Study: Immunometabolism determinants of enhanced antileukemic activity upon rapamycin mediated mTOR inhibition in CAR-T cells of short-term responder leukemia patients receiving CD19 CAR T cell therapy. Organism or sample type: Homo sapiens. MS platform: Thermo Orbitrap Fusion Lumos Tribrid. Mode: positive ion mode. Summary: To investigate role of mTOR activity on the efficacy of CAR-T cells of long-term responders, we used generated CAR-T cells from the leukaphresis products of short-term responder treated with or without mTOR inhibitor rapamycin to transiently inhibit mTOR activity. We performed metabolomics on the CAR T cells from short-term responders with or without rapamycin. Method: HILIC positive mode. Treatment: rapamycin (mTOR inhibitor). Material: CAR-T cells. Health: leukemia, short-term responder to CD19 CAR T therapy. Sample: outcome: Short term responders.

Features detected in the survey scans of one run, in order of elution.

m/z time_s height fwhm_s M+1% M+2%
172.170 69 2.6e5 6 - -
107.086 70 1.4e6 5 - -
397.201 70 1.4e6 4 29 -
73.065 70 1.3e6 4 - -
224.186 70 1.3e6 4 - -
362.290 70 1.2e6 3 - -
103.075 70 1.1e6 3 - -
526.431 70 1.0e6 3 - -
540.447 70 6.4e5 3 - -
453.167 70 5.4e5 3 - -
123.100 70 5.1e5 28 - -
279.123 70 4.6e5 4 - -
180.102 70 4.6e5 4 - -
310.201 70 4.4e5 5 - -
101.060 70 2.8e5 7 - -
103.802 70 2.7e5 4 - -
129.055 70 2.1e5 4 - -
115.054 70 2.1e5 5 - -
399.325 70 1.8e5 4 - -
276.195 70 1.7e5 4 - -
133.065 70 1.1e6 4 - -
460.269 70 1.1e6 3 - -
570.457 70 1.0e6 3 - -
512.415 70 8.9e5 2 - -
369.264 70 5.9e5 3 - -
103.054 70 5.0e5 3 - -
247.242 70 4.3e5 2 - -
121.101 70 4.0e5 9 - -
115.075 70 3.7e5 4 - -
117.070 70 3.5e5 7 - -
104.062 70 3.4e5 4 - -
147.102 70 2.8e5 2 - -
330.264 70 2.6e5 10 - -
350.305 70 2.4e5 4 - -
106.086 70 1.9e5 9 - -
445.233 71 1.5e6 2 - -
121.065 71 1.2e6 2 - -
385.274 71 1.0e6 3 - -
171.149 71 9.7e5 3 - -
431.207 71 6.6e5 4 - -
628.499 71 6.1e5 2 - -
158.096 71 5.9e5 2 - -
179.035 71 3.7e5 5 - -
167.107 71 3.1e5 10 - -
116.107 71 3.1e5 4 - -
413.254 71 1.1e6 2 - -
123.080 71 7.8e5 12 - -
311.186 71 7.1e5 3 - -
294.207 71 5.3e5 6 - -
371.279 71 3.5e5 4 - -
774.637 72 1.5e6 3 - -
446.384 72 1.3e6 3 - -
858.600 72 1.0e6 2 - -
830.569 72 9.5e5 2 - -
840.642 72 9.1e5 2 - -
433.352 72 8.7e5 4 - -
240.144 72 8.2e5 3 - -
790.577 72 7.0e5 3 - -
251.185 72 5.9e5 3 - -
522.597 72 5.8e5 4 - -
363.291 72 5.8e5 3 - -
688.523 72 5.2e5 3 - -
108.081 72 5.1e5 5 - -
780.553 73 1.2e6 3 47 -
716.558 73 1.2e6 4 40 -
774.543 73 1.1e6 4 53 -
820.621 73 1.0e6 3 - -
361.274 73 9.8e5 3 - -
802.630 73 9.2e5 3 - -
223.118 73 7.6e5 2 - -
739.546 73 6.7e5 3 - -
87.400 73 6.7e5 4 - -
822.599 73 6.2e5 3 - -
822.637 73 6.0e5 3 - -
193.143 73 4.0e5 3 - -
90.067 73 3.9e5 3 - -
209.138 73 1.1e6 11 - -
728.558 73 9.0e5 3 40 -
738.542 73 8.8e5 4 - -
605.550 73 8.4e5 5 48 -
98.984 73 8.0e5 4 - -
84.511 73 7.9e5 4 - -
178.285 73 7.9e5 4 - -
84.621 73 6.7e5 3 - -
603.534 73 6.3e5 5 - -
583.508 73 6.0e5 3 - -
364.261 73 6.0e5 3 - -
764.559 73 5.9e5 4 - -
81.620 73 4.8e5 3 - -
742.574 73 4.1e5 4 - -
125.000 73 4.0e5 6 - -
326.378 73 3.0e5 3 - -
690.543 74 1.1e6 4 39 -
730.574 74 9.6e5 3 - -
627.534 74 9.4e5 3 - -
756.552 74 7.9e5 4 72 -
740.522 74 7.3e5 4 57 -
790.537 74 6.7e5 4 - -
81.619 74 5.6e5 3 - -
722.512 74 5.0e5 5 - -
87.624 74 4.6e5 3 - -
704.522 74 4.3e5 3 - -
140.002 74 3.5e5 8 - -
226.165 74 3.2e5 9 - -
114.091 74 1.4e6 2 - -
664.528 74 1.3e6 4 45 -
360.362 74 9.2e5 5 25 -
730.537 74 8.7e5 4 - -
95.060 74 5.0e5 43 - -
484.282 74 4.1e5 3 - -
81.395 74 4.1e5 2 - -
692.524 74 3.4e5 3 - -
818.638 75 1.0e6 3 30 -
536.165 75 2.3e5 5 - -
312.363 75 6.8e5 4 - -
356.352 75 5.8e5 4 - -
340.394 75 4.0e5 3 - -
792.624 75 3.5e5 3 - -
743.541 75 3.4e5 4 - -
476.306 75 2.7e5 6 - -
152.047 75 1.6e5 10 - -
304.300 76 6.9e5 4 - -
388.254 76 4.4e5 10 - -
256.176 76 2.5e5 14 - -
290.269 77 1.0e6 3 - -
445.246 77 8.0e5 4 37 -
400.379 77 7.7e5 5 30 -
242.284 77 7.3e5 5 - -
473.264 77 7.2e5 4 35 -
372.347 77 6.8e5 3 - -
277.191 77 5.7e5 7 - -
785.653 77 5.7e5 6 35 -
300.202 77 4.4e5 12 - -
272.259 77 3.4e5 3 - -
153.139 77 2.6e5 6 - -
404.206 77 1.6e5 4 - -
224.149 77 1.3e5 4 - -
811.669 77 9.3e5 6 64 -
179.035 77 6.5e5 4 - -
284.331 77 6.5e5 4 - -
412.321 77 5.1e5 4 - -
759.637 77 4.7e5 4 - -
118.123 77 4.6e5 10 - -
344.228 77 4.5e5 10 - -
157.170 77 4.2e5 8 - -
162.009 77 4.2e5 8 - -
258.279 77 3.5e5 3 - -
196.144 77 3.4e5 10 - -
181.033 77 3.0e5 6 - -
181.170 77 2.3e5 7 - -
164.007 77 2.1e5 4 - -
104.992 77 2.0e5 7 - -
241.184 77 1.7e5 3 - -
100.112 77 1.4e5 29 - -
139.123 78 1.3e6 5 - -
81.045 78 8.6e5 44 - -
274.274 78 6.5e5 8 20 -
230.248 78 5.0e5 6 - -
239.079 78 4.5e5 5 - -
799.668 78 4.4e5 4 75 -
695.358 78 3.8e5 5 42 -
224.176 78 2.8e5 7 - -
757.622 78 2.2e5 4 - -
195.186 78 1.4e5 11 - -
165.112 78 9.3e5 12 - -
787.668 78 9.2e5 6 43 20
254.248 78 6.2e5 4 - -
677.558 78 3.7e5 5 42 -
247.094 78 2.9e5 84 - -
358.368 78 2.7e5 4 - -
78.286 78 2.6e5 5 - -
243.019 78 2.2e5 7 - -
142.159 78 2.1e5 3 - -
246.243 78 1.9e5 6 - -
182.998 78 1.8e5 8 - -
87.044 78 1.7e5 13 - -
78.288 78 1.5e5 5 - -
210.142 78 1.5e5 4 - -
316.321 79 8.7e5 6 23 -
78.175 79 8.1e5 5 - -
717.590 79 7.3e5 4 - -
214.253 79 5.5e5 7 - -
102.131 79 4.6e5 12 - -
200.237 79 4.3e5 10 - -
729.591 79 3.8e5 5 - -
78.176 79 3.8e5 5 - -
213.113 79 3.1e5 10 - -
283.175 79 3.0e5 8 - -
272.186 79 2.9e5 10 - -
124.076 79 2.8e5 7 - -
182.139 79 2.6e5 8 - -
86.096 79 2.6e5 11 - -
267.207 79 1.9e5 4 - -
203.008 79 1.6e5 6 - -
113.071 79 1.6e5 14 - -
200.201 79 1.3e5 19 - -
182.129 79 1.3e5 6 - -
369.347 79 1.2e5 4 - -
701.559 79 1.5e6 5 24 -
675.543 79 1.1e6 5 43 -
